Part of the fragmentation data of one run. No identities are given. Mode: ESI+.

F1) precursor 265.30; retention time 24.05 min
#mz,Rel. Int. %
256.2613,100.0
57.0673,22.1
257.2668,18.2
257.2623,16.2
102.0899,16.0
88.0755,14.1
71.0847,11.6
71.0824,10.3
257.2735,10.3
88.0715,10.1
256.2972,8.2
256.2838,7.9
116.1016,7.9
69.0694,7.8
158.1520,7.8
256.2882,7.1
158.1485,6.7
55.0535,6.0
116.1061,5.9
97.1028,5.8
67.0520,5.6
69.0659,5.4
74.0576,5.0
133.0999,4.4
257.2533,4.3
135.1157,4.2
74.0600,4.2
121.0990,4.2

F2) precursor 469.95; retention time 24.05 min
#mz,Rel. Int. %
457.3525,100.0
443.1768,36.3
387.1131,27.1
458.3558,25.5
459.1856,14.0
441.2609,13.8
444.1910,13.6
457.3225,13.1
444.1792,12.3
443.3335,11.1
459.1616,10.4
133.0853,9.3
164.9173,8.5
89.0597,7.2
388.1136,7.2

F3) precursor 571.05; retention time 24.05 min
#mz,Rel. Int. %
133.0837,100.0
89.0597,80.4
327.2002,67.0
371.2267,47.6
499.2436,44.1
177.1087,42.0
415.2517,26.0
555.3061,24.9
531.2321,17.5
517.3560,16.5
500.2447,16.3
221.1364,15.1
545.4000,15.1
561.3763,12.2
328.1989,12.0
556.3022,11.8
531.3874,10.4
134.0864,10.3

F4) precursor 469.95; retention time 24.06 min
#mz,Rel. Int. %
457.3559,100.0
441.2642,28.3
443.1713,27.5
458.3531,25.6
89.0572,24.3
387.1162,19.3
133.0854,14.8
459.1770,12.6
443.3368,12.2
443.2097,11.6
283.1696,10.7
239.1478,9.4
444.1796,8.7
164.9228,8.3
442.2645,7.1

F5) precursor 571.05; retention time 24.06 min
#mz,Rel. Int. %
499.2378,100.0
555.2933,55.2
517.3468,55.1
561.3768,54.6
531.2390,51.4
443.1801,47.0
555.3098,43.6
531.2584,43.0
547.3594,41.5
133.0854,39.4
545.4005,38.5
164.9210,37.0
545.3840,36.9
500.2357,33.3
547.2379,32.5
557.3163,28.9

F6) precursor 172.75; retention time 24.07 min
#mz,Rel. Int. %
57.0694,100.0
171.1369,74.8
73.0271,71.6
57.0652,30.7
67.0532,24.7
55.0525,17.1
101.0586,15.0
91.0541,9.1
109.0998,6.9
79.0536,6.5
81.0683,6.1
58.0717,5.6
129.0883,5.5
62.9286,5.4
77.0371,5.3
99.0422,4.9
107.0842,4.1
93.0677,4.1
55.0160,4.1
105.0688,3.7
65.0374,3.6
95.0828,3.2
70.0647,2.9
95.0855,2.9
57.0323,2.7
69.0683,2.7
107.0494,2.7
107.0813,2.4

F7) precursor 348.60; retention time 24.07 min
#mz,Rel. Int. %
210.1092,100.0
210.1133,71.3
326.9669,58.3
327.0735,55.9
326.9720,52.5
327.0811,51.6
324.3222,29.6
57.0694,27.8
164.9174,27.0
192.0954,26.7
203.0556,26.2
89.0572,24.1
203.0456,22.9
328.9626,21.8
203.0496,21.0
184.8895,20.6
328.9702,19.5
109.0998,19.4
69.0706,19.3
328.0949,19.1
73.0451,18.9
326.9771,18.8
332.3218,18.8
340.3904,18.7
133.0822,18.6
69.0683,18.6
338.3448,18.3
185.0441,18.1

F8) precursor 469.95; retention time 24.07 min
#mz,Rel. Int. %
457.3529,100.0
443.1742,50.3
441.2613,42.9
387.1190,27.6
458.3561,25.6
133.0854,19.6
459.1740,18.8
164.9174,15.4
444.1855,13.6
443.3279,12.5
89.0572,11.6
283.1790,10.8
442.2586,9.4
239.1499,9.3

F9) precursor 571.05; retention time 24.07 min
#mz,Rel. Int. %
499.2409,100.0
555.3032,72.2
517.3627,64.1
561.3768,61.8
531.2487,59.3
500.2420,57.9
515.2543,46.3
545.3906,46.3
164.9210,45.5
531.3846,43.5
133.0854,40.3
533.2696,40.2
89.0598,38.9
547.2313,35.9
177.1088,33.1

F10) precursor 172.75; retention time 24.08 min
#mz,Rel. Int. %
57.0683,100.0
171.1366,94.3
73.0270,70.4
55.0534,16.8
67.0531,16.7
57.0587,15.1
101.0584,13.4
109.0996,8.6
79.0534,7.2
91.0525,7.0
58.0716,6.0
81.0694,5.7
77.0357,5.4
99.0421,5.1
93.0675,4.7
62.9263,4.1
62.9285,3.9
129.0912,3.7
107.0826,3.6
105.0671,3.5
129.0864,3.4
135.0421,3.3
55.0149,3.0
95.0826,3.0
69.0682,2.9
57.0428,2.8
55.0170,2.7
74.0297,2.7

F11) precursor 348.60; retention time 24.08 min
#mz,Rel. Int. %
210.1088,100.0
327.0780,75.2
327.0729,68.1
210.1006,65.1
326.9637,53.3
164.9171,45.4
326.9688,44.9
203.0472,44.2
192.0951,42.6
98.9820,36.7
192.1009,34.8
327.0628,33.1
327.9621,30.6
69.0693,29.5
203.0532,29.1
328.0816,28.7
133.0835,28.6
185.0419,28.5
184.8891,27.0
95.0826,25.5
232.0926,25.2
57.0672,24.3
326.9790,24.3
336.2507,24.2
164.9225,24.0
327.9697,23.7
340.3898,23.7
109.0981,23.3

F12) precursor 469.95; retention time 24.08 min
#mz,Rel. Int. %
457.3520,100.0
441.2664,38.5
443.1823,33.6
458.3553,22.4
387.1155,22.4
459.1791,13.2
164.9171,12.8
444.1906,11.1
457.3160,11.1
442.2518,10.0
293.0741,8.9
89.0583,8.3
443.3300,8.3
459.3536,8.0

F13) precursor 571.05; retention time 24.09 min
#mz,Rel. Int. %
499.2368,100.0
133.0819,73.7
555.3055,72.5
177.1085,48.6
499.2588,45.1
89.0583,44.4
561.3757,42.6
545.3928,41.1
327.1973,40.5
531.2444,39.2
371.2263,37.8
517.3522,37.4
500.2347,35.0
443.1793,28.0
164.9189,27.7
546.4031,25.8
415.2542,25.7
200.8588,23.6

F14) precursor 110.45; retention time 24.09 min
#mz,Rel. Int. %
55.0524,100.0
58.0641,89.0
62.9274,77.8
67.0531,70.3
77.0370,59.5
62.9296,54.2
91.0525,54.2
79.0522,50.4
65.0373,47.5
93.0445,36.1
80.9721,33.8
93.0418,32.3
51.0220,29.9
59.0718,27.4
64.9252,20.2
81.0669,17.9
69.0425,16.6
69.0682,15.6
57.0672,15.4
53.0369,15.0
103.9521,14.4
55.0170,13.7
66.0328,12.9
57.0312,12.9
98.9834,11.4
80.0476,10.9
69.0460,10.3
62.9619,10.2

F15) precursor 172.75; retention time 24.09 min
#mz,Rel. Int. %
57.0693,100.0
171.1366,92.8
73.0270,88.5
57.0630,25.3
67.0531,18.8
55.0524,16.3
57.0598,16.2
101.0570,14.3
109.0981,8.0
79.0534,7.1
91.0525,7.1
58.0727,6.4
77.0370,5.7
99.0434,5.7
99.0407,5.4
93.0675,5.0
81.0682,4.9
58.0705,4.6
62.9274,4.1
129.0896,4.1
69.0670,3.7
55.0159,3.5
57.0312,3.2
64.9252,3.2
107.0811,2.9
107.0840,2.9
135.0421,2.9
95.0840,2.8

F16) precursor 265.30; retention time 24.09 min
#mz,Rel. Int. %
256.2632,100.0
57.0683,27.5
256.2745,17.5
88.0741,16.6
257.2687,16.0
257.2620,12.8
102.0898,12.0
71.0835,7.7
158.1519,7.3
69.0693,4.5
55.0513,4.5
81.0682,4.3
158.1554,4.3
116.1030,4.1
67.0519,3.8
55.0534,3.6
74.0563,3.6
256.2902,3.5
74.0599,3.3
116.1075,3.3
83.0839,3.2
257.2800,2.7
95.0854,2.7
121.1004,2.7
144.1365,2.6
241.0681,2.5
241.0637,2.5
258.2649,2.5

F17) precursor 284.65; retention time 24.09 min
#mz,Rel. Int. %
57.0683,100.0
89.0570,99.2
201.0438,77.5
267.0029,75.3
279.0923,68.2
282.2721,67.5
201.0398,67.1
279.0970,60.8
69.0682,58.0
81.0669,56.2
89.0543,54.0
266.9961,52.4
71.0835,52.0
250.9672,47.9
279.0806,47.5
250.9627,45.5
201.0359,42.7
55.0524,41.1
282.2791,40.6
83.0852,39.3
121.0988,38.9
95.0854,38.7
95.0813,38.6
81.0694,38.0
109.1011,36.9
83.0826,36.2
67.0531,34.8
107.0826,33.4

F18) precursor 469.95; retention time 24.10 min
#mz,Rel. Int. %
457.3520,100.0
443.1793,44.8
441.2604,41.3
387.1127,33.3
458.3463,24.2
459.1671,18.8
444.1787,13.5
443.2148,12.2
164.9171,11.8
443.3389,11.0
388.1160,10.9
133.0852,10.8
442.2636,10.6
89.0583,10.4

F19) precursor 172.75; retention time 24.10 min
#mz,Rel. Int. %
57.0683,100.0
171.1367,94.6
73.0271,90.5
67.0532,18.2
55.0524,13.6
101.0585,13.2
57.0588,13.0
79.0523,7.5
91.0526,7.4
109.0982,6.4
99.0422,6.4
62.9264,5.1
81.0695,5.1
58.0728,5.1
129.0898,4.7
77.0371,4.6
105.0673,4.0
93.0676,3.7
93.0703,3.5
62.9297,3.3
95.0841,3.1
55.0170,3.0
55.0149,3.0
129.0850,2.9
83.0840,2.8
135.0423,2.8
86.0570,2.7
64.9253,2.6

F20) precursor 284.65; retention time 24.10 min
#mz,Rel. Int. %
89.0597,100.0
57.0673,80.0
57.0694,64.2
279.0927,61.8
201.0460,60.0
250.9652,48.8
201.0421,45.2
201.0500,40.8
267.0032,40.5
266.9940,40.3
133.0837,40.1
266.9987,39.4
55.0524,37.9
67.0532,37.5
279.0973,36.2
279.0809,35.6
69.0682,33.7
282.2865,33.4
71.0847,33.0
67.0509,32.7
282.2252,31.9
95.0827,31.8
250.9719,31.0
83.0840,30.8
135.1141,30.4
81.0682,30.3
123.1140,28.1
282.2771,28.0

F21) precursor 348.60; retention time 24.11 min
#mz,Rel. Int. %
210.1049,100.0
210.1090,94.8
327.0758,77.8
327.0682,76.2
326.9616,67.3
326.9692,53.0
327.0834,46.1
210.0988,34.5
57.0694,33.6
327.9676,31.4
340.3928,29.7
109.0982,29.0
58.0653,27.1
331.2068,25.8
184.8855,25.5
203.0554,25.3
203.0514,25.2
341.2610,25.0
192.0953,24.9
164.9173,24.6
192.0992,24.6
73.0451,24.2
340.3565,23.8
95.0841,23.4
328.0769,23.3
328.0820,22.6
327.9625,22.4
328.9521,22.3

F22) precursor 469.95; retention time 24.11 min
#mz,Rel. Int. %
457.3495,100.0
443.1768,53.2
441.2639,42.7
387.1159,40.1
458.3558,28.0
459.1796,24.9
444.1792,21.4
443.3305,18.6
184.8875,16.2
164.9155,16.0
444.1940,16.0
442.2641,12.5
388.1192,12.2

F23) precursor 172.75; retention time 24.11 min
#mz,Rel. Int. %
57.0683,100.0
171.1367,79.4
73.0271,73.5
67.0532,22.7
57.0630,20.0
55.0524,17.3
101.0585,12.8
91.0526,9.4
109.0982,7.5
109.1012,7.3
79.0535,6.9
99.0422,6.9
93.0690,5.2
81.0695,4.7
62.9264,4.6
77.0358,4.6
81.0670,4.4
58.0728,4.4
129.0898,4.2
95.0841,3.7
93.0649,3.6
62.9286,3.6
129.0866,3.5
105.0673,3.1
65.0373,2.9
57.0439,2.8
107.0856,2.7
55.0160,2.7

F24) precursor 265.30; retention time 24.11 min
#mz,Rel. Int. %
256.2658,100.0
256.2613,90.6
256.2747,21.8
57.0694,19.5
57.0673,17.0
88.0742,16.7
257.2713,14.0
257.2668,13.8
102.0885,10.3
71.0812,8.9
257.2758,8.8
71.0836,8.1
71.0859,5.2
158.1520,5.0
55.0524,4.9
95.0841,4.7
116.1046,4.5
81.0682,4.5
158.1485,4.5
69.0694,4.2
69.0671,3.7
74.0600,3.6
74.0551,3.6
83.0853,3.5
95.0814,3.3
121.0990,3.1
109.1012,2.8
88.0794,2.8

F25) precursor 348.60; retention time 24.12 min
#mz,Rel. Int. %
210.1070,100.0
326.9641,49.2
327.0758,49.0
326.9590,48.6
327.0707,46.8
326.9717,44.8
327.0860,44.8
327.0809,43.2
57.0683,32.4
109.1012,31.8
327.9625,30.4
203.0514,29.6
164.9209,28.7
164.9173,27.7
73.0451,23.5
326.9539,22.5
153.0668,21.5
109.0982,21.5
192.0953,21.0
184.8836,20.8
184.8894,20.7
338.3369,20.6
210.1192,20.2
327.9676,20.2
192.0992,19.7
89.0571,19.5
327.0631,19.5
328.9623,19.5

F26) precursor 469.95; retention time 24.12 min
#mz,Rel. Int. %
457.3465,100.0
89.0584,64.7
443.1768,59.3
441.2609,51.3
133.0837,50.0
283.1788,42.0
239.1476,39.1
387.1131,33.0
458.3498,22.0
459.1736,17.2
444.1763,14.8
164.9209,14.5
177.1068,14.3
443.3364,13.5
388.1109,13.4
57.0683,13.2
443.1561,13.0

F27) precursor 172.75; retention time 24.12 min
#mz,Rel. Int. %
57.0683,100.0
171.1367,97.8
73.0271,74.9
67.0531,18.9
57.0609,16.4
55.0535,16.0
101.0585,13.8
91.0513,10.2
79.0535,9.4
77.0370,8.3
109.0997,7.6
99.0421,6.4
58.0717,5.8
62.9275,5.8
77.0395,5.7
93.0690,5.1
81.0682,5.0
129.0882,4.7
93.0662,4.7
57.0333,4.0
105.0687,3.9
107.0841,3.8
64.9253,3.7
129.0913,3.6
55.0160,3.3
135.0423,3.1
119.0852,2.8
95.0841,2.7

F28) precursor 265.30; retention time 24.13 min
#mz,Rel. Int. %
256.2635,100.0
57.0683,30.1
257.2667,18.6
88.0742,16.5
257.2622,13.3
257.2712,13.2
71.0824,8.2
102.0885,8.0
71.0859,6.9
95.0827,5.4
69.0682,5.0
158.1520,4.8
74.0588,4.4
107.0827,4.4
67.0520,4.3
55.0535,4.2
256.2882,4.1
81.0682,4.1
158.1555,4.0
257.2555,4.0
119.0837,4.0
74.0563,4.0
55.0503,3.8
95.0868,3.7
109.0997,3.5
121.0974,3.3
116.1061,3.3
116.1031,3.2

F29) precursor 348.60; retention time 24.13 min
#mz,Rel. Int. %
210.1070,100.0
327.0758,49.3
326.9641,42.9
327.9650,27.4
164.9173,26.4
326.9565,25.9
328.0768,25.6
324.3219,25.1
73.0451,24.4
89.0571,24.1
184.8874,23.2
57.0694,22.8
192.0953,22.5
327.0910,21.8
211.1093,21.0
340.3590,21.0
345.2219,20.8
331.2041,20.6
192.0992,19.4
327.9599,19.0
340.3539,18.2
135.1157,17.3
81.0670,16.7
69.0671,16.7
98.9807,16.5
328.9572,16.2
95.0841,16.0
123.1124,15.2

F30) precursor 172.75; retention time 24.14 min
#mz,Rel. Int. %
57.0683,100.0
171.1367,85.4
73.0271,81.2
67.0531,42.4
55.0524,36.1
57.0630,20.5
91.0526,13.5
101.0585,13.2
109.0997,13.2
79.0510,12.2
79.0535,12.0
81.0695,10.9
109.0968,10.1
81.0670,9.2
99.0435,8.5
77.0358,7.4
69.0682,7.1
62.9264,7.0
93.0690,6.3
58.0717,5.6
105.0687,5.5
95.0827,5.2
107.0841,5.1
83.0840,5.0
65.0362,4.8
129.0882,4.6
64.9253,4.5
57.0333,4.5

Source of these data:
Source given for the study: Water
Sample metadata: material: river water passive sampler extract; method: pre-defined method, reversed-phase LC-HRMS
